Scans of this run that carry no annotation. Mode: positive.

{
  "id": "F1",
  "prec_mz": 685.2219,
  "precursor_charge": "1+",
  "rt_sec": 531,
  "peak_list": [[83.0493, 176], [125.0597, 53], [184.0728, 115], [227.0906, 113], [233.0549, 52], [312.7728, 64], [312.8032, 76], [415.1458, 67], [459.1386, 141], [613.1990, 72], [685.2202, 999]]
}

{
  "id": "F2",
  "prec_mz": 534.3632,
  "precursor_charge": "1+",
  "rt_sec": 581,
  "peak_list": [[79.0545, 472], [83.0492, 353], [91.0545, 536], [93.0701, 650], [95.0492, 665], [95.0854, 596], [97.0650, 420], [99.0443, 369], [105.0697, 677], [107.0861, 621], [109.0648, 753], [109.1011, 396], [113.0598, 586], [121.1013, 999], [123.0803, 448], [131.0855, 445], [133.1008, 629], [135.0805, 517], [147.1171, 365], [149.0960, 556], [173.0957, 378], [173.1319, 351], [175.1126, 386], [183.1161, 353], [184.0737, 868], [217.1946, 558], [235.2054, 485], [485.2466, 342]]
}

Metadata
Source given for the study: Ocean Environmental Samples
Acquired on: Q Exactive
Method: Q Exactive
Dataset: 220420 EcoHABMBARI0421 EnvMetabOrbi
